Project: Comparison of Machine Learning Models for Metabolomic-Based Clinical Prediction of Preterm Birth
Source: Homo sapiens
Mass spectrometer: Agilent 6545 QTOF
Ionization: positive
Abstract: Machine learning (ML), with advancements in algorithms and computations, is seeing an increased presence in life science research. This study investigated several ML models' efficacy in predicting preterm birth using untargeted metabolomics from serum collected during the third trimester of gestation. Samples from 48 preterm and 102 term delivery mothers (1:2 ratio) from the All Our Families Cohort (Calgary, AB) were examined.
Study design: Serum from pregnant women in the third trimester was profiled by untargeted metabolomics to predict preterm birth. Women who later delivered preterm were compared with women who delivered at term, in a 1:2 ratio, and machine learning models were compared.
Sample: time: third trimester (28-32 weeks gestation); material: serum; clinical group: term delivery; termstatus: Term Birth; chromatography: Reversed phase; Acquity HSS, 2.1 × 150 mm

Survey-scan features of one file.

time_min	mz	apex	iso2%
12.20	373.210	5.9e3	-
12.20	723.428	1.2e3	-
12.21	329.246	4.9e3	-
12.21	441.199	1.4e3	-
12.22	453.153	1.1e3	37
12.24	563.354	3.3e3	-
12.24	509.379	2.8e3	-
12.25	623.411	9.0e2	-
12.26	461.322	1.2e3	-
12.27	311.150	2.4e3	30
12.28	535.395	1.6e3	-
12.28	379.137	8.3e2	-
12.29	520.580	1.1e3	-
12.30	91.504	4.3e3	-
12.31	490.352	3.9e3	-
12.31	115.964	1.7e3	-
12.33	100.956	2.2e3	-
12.33	508.580	1.3e3	-
12.33	114.956	1.2e3	-
12.33	141.983	9.0e2	-
12.33	832.576	1.4e3	-
12.33	462.321	9.4e2	-
12.34	467.275	2.2e3	-
12.34	804.544	1.1e3	-
12.35	509.320	8.5e2	-
12.36	451.301	2.7e3	-
12.36	417.197	1.6e3	-
12.36	365.160	1.3e3	-
12.36	305.247	5.9e3	-
12.36	140.068	2.2e3	-
12.36	515.368	1.5e3	-
12.36	513.352	1.2e3	-
12.36	511.335	1.0e3	-
12.36	541.383	1.0e3	-
12.36	687.387	9.3e2	-
12.37	557.378	1.9e3	-
12.37	539.368	1.0e3	-
12.38	535.395	5.3e3	-
12.38	349.210	2.8e3	-
12.38	485.321	1.5e3	-
12.39	429.153	2.0e3	44
12.40	568.564	1.2e3	-
12.42	737.443	2.1e3	-
12.42	381.203	1.8e3	45
12.43	142.991	9.2e2	-
12.44	126.967	1.3e3	-
12.44	521.309	1.0e3	-
12.44	145.954	2.5e3	-
12.44	140.995	2.4e3	-
12.44	139.987	2.2e3	-
12.44	284.910	9.7e2	-
12.45	99.968	3.1e3	-
12.45	85.941	1.3e3	-
12.45	101.964	1.1e3	-
12.46	548.393	1.6e3	-
12.47	451.301	3.8e3	-
12.47	547.298	8.5e2	-
12.48	524.602	1.1e3	-
12.49	491.369	1.8e3	-
12.49	951.563	1.8e3	17
12.49	343.221	1.5e3	-
12.49	539.367	1.3e3	-
12.49	341.159	1.2e3	-
12.49	529.346	1.1e3	-
12.49	559.395	5.1e3	-
12.49	485.320	4.6e3	-
12.49	507.363	2.1e3	-
12.49	517.384	1.9e3	-
12.49	437.192	1.8e3	-
12.49	90.976	1.6e3	-
12.49	579.360	1.5e3	-
12.49	633.467	1.3e3	-
12.49	581.376	1.2e3	-
12.49	398.262	1.0e3	-
12.49	325.210	9.6e2	-
12.49	512.338	8.0e2	-
12.50	461.322	2.0e3	-
12.50	533.379	1.7e3	-
12.50	281.247	1.7e3	-
12.50	541.383	1.4e3	-
12.50	507.303	1.1e3	-
12.50	530.440	1.1e3	-
12.50	707.375	1.0e3	42
12.50	354.299	9.7e2	-
12.50	425.134	8.6e2	-
12.50	393.197	8.2e2	-
12.50	467.309	8.1e2	-
12.50	515.368	2.8e3	-
12.50	140.068	2.7e3	-
12.50	405.153	2.1e3	34
12.50	475.337	1.2e3	-
12.50	563.424	1.2e3	-
12.50	353.264	9.1e2	-
12.50	441.294	8.8e2	-
12.51	511.335	2.9e3	-
12.51	537.350	1.0e3	-
12.51	499.336	9.6e2	-
12.51	561.410	4.9e3	-
12.51	583.392	1.1e3	-
12.52	553.343	2.0e3	-
